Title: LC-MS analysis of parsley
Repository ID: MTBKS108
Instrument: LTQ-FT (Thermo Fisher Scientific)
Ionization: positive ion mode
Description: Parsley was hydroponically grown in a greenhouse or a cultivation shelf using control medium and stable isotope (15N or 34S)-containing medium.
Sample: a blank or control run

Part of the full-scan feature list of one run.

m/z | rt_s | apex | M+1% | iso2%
581.5830 | 1706 | 8.2e3 | - | -
526.1936 | 1706 | 8.1e3 | - | -
736.6668 | 1706 | 5.4e3 | - | -
287.2214 | 1710 | 6.1e3 | 20 | -
690.6357 | 1710 | 5.2e3 | - | -
480.4439 | 1710 | 4.7e3 | - | -
581.5896 | 1712 | 8.4e3 | - | -
526.2011 | 1712 | 8.1e3 | - | -
650.0112 | 1712 | 7.7e3 | - | -
249.2057 | 1712 | 6.8e3 | - | -
613.9003 | 1712 | 6.3e3 | - | -
526.1851 | 1717 | 5.3e3 | - | -
279.1588 | 1721 | 6.2e3 | - | -
249.2059 | 1724 | 6.6e3 | - | -
436.3416 | 1726 | 1.0e4 | - | -
274.0065 | 1726 | 5.4e3 | - | -
232.9798 | 1728 | 4.9e3 | - | -
649.9992 | 1733 | 7.1e3 | - | -
581.5672 | 1737 | 6.3e3 | - | -
480.4231 | 1737 | 4.8e3 | - | -
324.2067 | 1739 | 8.3e3 | - | -
650.0316 | 1742 | 7.5e3 | - | -
249.2058 | 1746 | 7.4e3 | 24 | -
613.9037 | 1746 | 5.6e3 | - | -
690.6533 | 1748 | 5.1e3 | - | -
581.6083 | 1751 | 7.4e3 | - | -
613.9124 | 1751 | 5.8e3 | - | -
581.6181 | 1755 | 8.2e3 | - | -
526.2260 | 1755 | 7.6e3 | - | -
650.0433 | 1755 | 7.1e3 | - | -
480.4696 | 1755 | 5.7e3 | - | -
736.7113 | 1755 | 4.8e3 | - | -
690.6700 | 1755 | 4.8e3 | - | -
480.4548 | 1757 | 5.6e3 | - | -
736.6970 | 1757 | 5.3e3 | - | -
613.9216 | 1764 | 5.5e3 | - | -
480.4621 | 1764 | 5.1e3 | - | -
581.5973 | 1766 | 8.7e3 | - | -
526.2116 | 1766 | 7.7e3 | - | -
613.9005 | 1771 | 5.8e3 | - | -
581.5683 | 1775 | 8.6e3 | - | -
526.1827 | 1775 | 7.6e3 | - | -
649.9921 | 1775 | 7.3e3 | - | -
480.4306 | 1775 | 5.6e3 | - | -
581.5780 | 1778 | 6.4e3 | - | -
279.1587 | 1780 | 5.7e3 | - | -
581.5929 | 1784 | 8.3e3 | - | -
650.0118 | 1784 | 7.2e3 | - | -
480.4474 | 1784 | 6.1e3 | - | -
690.6381 | 1784 | 5.0e3 | - | -
581.6084 | 1787 | 6.6e3 | - | -
650.0313 | 1787 | 6.3e3 | - | -
324.2067 | 1789 | 8.3e3 | - | -
287.2214 | 1789 | 6.5e3 | - | -
526.2177 | 1791 | 5.6e3 | - | -
650.0052 | 1793 | 7.4e3 | - | -
736.6655 | 1793 | 5.7e3 | - | -
690.6264 | 1793 | 4.9e3 | - | -
1381.2305 | 1796 | 5.4e3 | - | -
581.5861 | 1798 | 8.6e3 | - | -
690.6436 | 1800 | 5.2e3 | - | -
581.5752 | 1802 | 8.7e3 | - | -
526.1870 | 1802 | 8.3e3 | - | -
279.1589 | 1802 | 6.1e3 | - | -
690.6135 | 1802 | 4.8e3 | - | -
266.2324 | 1805 | 8.8e3 | - | -
392.2871 | 1807 | 6.6e3 | - | -
526.2031 | 1809 | 8.3e3 | - | -
279.1587 | 1816 | 4.8e3 | - | -
324.2067 | 1820 | 8.5e3 | - | -
650.0152 | 1823 | 6.9e3 | - | -
736.6822 | 1823 | 5.6e3 | - | -
690.6376 | 1823 | 5.1e3 | - | -
480.4467 | 1827 | 5.7e3 | - | -
581.5693 | 1834 | 5.3e3 | - | -
480.4375 | 1834 | 5.1e3 | - | -
613.8899 | 1834 | 4.9e3 | - | -
649.9950 | 1836 | 7.6e3 | - | -
526.1915 | 1836 | 6.9e3 | - | -
287.2213 | 1836 | 5.6e3 | - | -
249.2058 | 1838 | 7.2e3 | - | -
324.2067 | 1841 | 8.8e3 | 25 | -
526.2207 | 1841 | 5.0e3 | - | -
581.5931 | 1843 | 8.1e3 | - | -
581.5852 | 1845 | 8.1e3 | - | -
526.1978 | 1845 | 7.8e3 | - | -
650.0045 | 1845 | 6.9e3 | - | -
613.9008 | 1845 | 5.8e3 | - | -
690.6280 | 1845 | 5.3e3 | - | -
736.6752 | 1845 | 5.2e3 | - | -
279.1587 | 1847 | 4.7e3 | - | -
526.2043 | 1853 | 7.5e3 | - | -
480.4504 | 1853 | 5.4e3 | - | -
249.2057 | 1855 | 6.8e3 | - | -
526.2124 | 1855 | 5.5e3 | - | -
581.6099 | 1857 | 7.7e3 | - | -
650.0262 | 1857 | 6.5e3 | - | -
581.6185 | 1859 | 7.6e3 | - | -
480.4693 | 1859 | 5.1e3 | - | -
736.7021 | 1859 | 4.9e3 | - | -
